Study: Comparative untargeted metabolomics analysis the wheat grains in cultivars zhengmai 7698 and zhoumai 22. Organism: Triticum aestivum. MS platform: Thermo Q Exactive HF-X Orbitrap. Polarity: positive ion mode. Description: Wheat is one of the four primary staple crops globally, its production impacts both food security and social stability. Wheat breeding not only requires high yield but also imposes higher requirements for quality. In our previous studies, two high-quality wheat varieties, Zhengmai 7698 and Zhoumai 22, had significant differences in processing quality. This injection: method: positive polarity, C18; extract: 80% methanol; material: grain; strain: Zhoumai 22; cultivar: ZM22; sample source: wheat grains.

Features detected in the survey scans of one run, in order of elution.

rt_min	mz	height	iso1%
0.04	143.0338	5.1e6	-
0.04	127.0390	5.4e6	-
0.15	127.0390	5.6e6	-
0.19	127.0390	5.6e6	-
0.52	295.9282	2.5e7	-
0.52	248.9010	1.7e7	-
0.52	281.9125	1.5e7	-
0.52	260.9214	8.4e6	-
0.52	336.9314	7.3e6	-
0.52	266.9102	5.6e6	-
0.52	294.9428	2.9e7	-
0.52	143.0341	2.8e7	6
0.52	123.0444	1.7e7	9
0.52	191.1183	1.0e7	8
0.52	113.0237	9.4e6	-
0.52	280.9271	9.0e6	-
0.52	145.0174	8.3e6	-
0.52	207.1132	5.2e6	-
0.52	294.9206	4.3e6	-
0.52	265.9401	4.2e6	-
0.52	322.9522	4.2e6	-
0.52	322.9160	3.9e6	-
0.52	107.0496	3.8e6	-
0.53	133.0347	2.7e7	14
0.53	246.9443	2.2e7	-
0.53	175.0282	1.8e7	-
0.53	167.0230	1.6e7	-
0.53	102.9708	1.4e7	-
0.53	181.0387	1.4e7	-
0.53	177.0438	1.3e7	5
0.53	185.0423	8.8e6	-
0.53	153.0051	8.4e6	-
0.53	127.0351	8.0e6	-
0.53	278.9707	7.8e6	-
0.53	261.1603	7.1e6	18
0.53	163.0281	6.8e6	-
0.53	216.9116	6.5e6	-
0.53	139.0547	6.1e6	-
0.53	214.9180	5.8e6	-
0.53	136.0045	5.6e6	-
0.53	234.9220	5.3e6	-
0.53	247.0129	5.1e6	-
0.53	131.0020	5.0e6	-
0.53	177.0075	4.9e6	-
0.53	161.0126	4.4e6	-
0.53	219.1132	4.4e6	-
0.53	264.9548	4.1e6	-
0.54	248.9378	1.4e7	-
0.55	304.2615	2.4e7	21
0.55	366.2321	5.7e6	-
0.55	310.3109	5.4e6	-
0.55	320.2355	4.1e6	-
0.55	256.2639	4.0e6	-
0.55	302.2462	3.9e6	-
0.55	381.2981	3.9e6	-
0.56	196.0034	2.3e7	4
0.56	143.0341	2.2e7	-
0.56	173.0292	1.4e7	3
0.57	205.1339	1.9e7	14
0.57	153.0548	1.2e7	8
0.57	124.0396	5.0e6	-
0.58	127.0392	2.9e7	-
0.59	117.0550	4.9e6	-
0.59	181.0499	4.0e6	11
0.61	161.9815	4.0e6	-
0.62	159.0134	8.9e6	-
0.63	111.0444	5.7e6	-
0.66	129.0549	6.3e6	-
0.66	115.0393	4.6e6	-
0.67	181.9875	1.3e7	-
0.68	125.0235	3.9e6	-
0.69	139.0392	7.3e6	-
0.72	145.0497	8.4e6	-
0.76	199.0605	1.7e7	-
0.78	123.0443	1.4e7	-
0.78	139.0391	7.4e6	8
0.83	155.0704	1.0e7	-
0.85	118.0866	1.1e7	-
0.85	169.0500	5.0e6	-
0.86	136.9534	9.7e6	-
0.86	140.0682	5.0e6	-
0.88	149.9612	2.9e7	-
0.92	129.0548	4.7e6	-
0.93	139.0391	6.6e6	-
0.94	140.0469	6.1e6	8
1.00	176.9848	6.7e6	-
1.01	189.9926	1.7e7	-
1.01	175.9769	7.3e6	-
1.01	227.9387	5.6e6	-
1.03	123.0443	1.3e7	-
1.03	167.9718	1.2e7	-
1.03	118.9429	1.0e7	-
1.03	177.9564	7.6e6	-
1.04	139.0391	6.5e6	-
1.04	135.9455	6.1e6	-
1.06	144.9976	5.8e6	-
1.11	151.0088	1.8e7	-
1.11	204.9288	4.2e6	23
1.12	153.9672	1.4e7	-
1.12	152.9694	1.0e7	-
1.12	139.9515	8.8e6	-
1.12	235.9467	8.2e6	-
1.12	138.9537	6.6e6	-
1.12	167.9829	6.0e6	-
1.12	249.9259	5.8e6	13
1.12	231.0353	5.7e6	13
1.12	179.9829	5.7e6	-
1.12	221.9310	5.7e6	-
1.12	177.0246	5.4e6	-
1.12	154.9648	4.8e6	-
1.12	178.9852	4.5e6	-
1.12	191.0403	4.0e6	-
1.13	146.0354	2.8e7	12
1.13	161.0660	2.6e7	3
1.13	151.0089	2.5e7	12
1.13	163.0453	2.1e7	12
1.13	200.9733	1.8e7	-
1.13	165.0246	1.5e7	13
1.13	117.0399	1.5e7	14
1.13	134.0355	1.3e7	11
1.13	247.0152	1.0e7	27
1.13	107.0012	1.0e7	-
1.13	160.0511	9.1e6	14
1.13	161.0296	8.7e6	-
1.13	187.0818	8.6e6	10
1.13	253.9319	8.2e6	15
1.13	123.0141	8.1e6	-
1.13	185.0661	7.4e6	13
1.13	106.0045	7.3e6	-
1.13	131.0555	7.1e6	13
1.13	177.0610	6.8e6	13
1.13	261.0308	6.4e6	-
1.13	121.9411	6.0e6	-
1.13	202.9708	5.7e6	-
1.13	201.9739	4.9e6	-
1.13	148.0146	4.3e6	-
1.13	267.9475	4.3e6	-
1.14	137.0296	2.4e7	15
1.14	114.9879	1.2e7	13
1.14	151.0453	1.1e7	15
1.14	135.9565	1.0e7	-
1.14	165.0610	9.1e6	12
1.14	133.9991	8.3e6	12
1.14	129.0398	7.8e6	11
1.14	214.9889	6.8e6	-
1.14	129.0218	6.5e6	-
1.14	149.0117	6.3e6	-
1.14	286.9586	5.6e6	-
1.14	190.9889	4.7e6	-
1.14	175.0454	4.1e6	-
1.15	216.9509	1.1e7	13
1.15	263.9416	9.8e6	17
1.15	234.9614	7.2e6	-
1.15	148.0510	6.7e6	14
1.15	259.0152	5.1e6	26
1.16	134.9963	1.5e7	5
1.16	116.9862	1.5e7	-
1.16	102.9707	1.3e7	-
1.16	120.9812	1.1e7	-
1.16	148.9760	4.9e6	-
1.16	161.0123	4.9e6	-
1.16	163.0277	4.1e6	-
1.17	161.1286	1.5e7	8
1.17	126.0916	7.8e6	-
1.19	131.1293	1.5e7	6
1.19	133.0973	5.2e6	-
1.19	309.1658	4.7e6	-
1.20	236.9051	1.4e7	13
1.20	156.0422	3.9e6	-
1.21	223.0248	1.6e7	-
1.21	336.8438	1.3e7	-
1.21	488.7893	1.2e7	19
1.21	404.8277	1.0e7	16
1.21	237.0404	4.5e6	-
1.22	572.7510	5.5e6	20
1.22	390.9474	5.1e6	-
1.22	626.6928	3.0e7	9
1.22	442.7962	2.5e7	6
1.22	358.8349	1.3e7	-
1.22	294.8433	1.3e7	-
1.22	610.7190	1.2e7	-
1.22	878.5768	9.3e6	48
1.22	190.9121	9.2e6	-
1.22	462.7661	9.2e6	-
1.22	694.6802	7.9e6	-
1.22	964.5360	7.1e6	34
1.22	612.7171	6.3e6	-
1.22	778.6416	6.2e6	-
1.22	696.6788	5.3e6	-
1.22	510.7836	5.3e6	-
1.22	862.6029	5.1e6	39
1.22	1048.4967	4.7e6	-
1.22	946.5640	4.4e6	43
1.23	546.7280	2.0e7	6
1.23	231.9888	1.7e7	8
1.23	710.6542	1.7e7	16
1.23	794.6155	1.2e7	43
1.23	962.5378	6.2e6	53
1.23	586.8764	6.2e6	-
1.23	670.8376	5.8e6	-
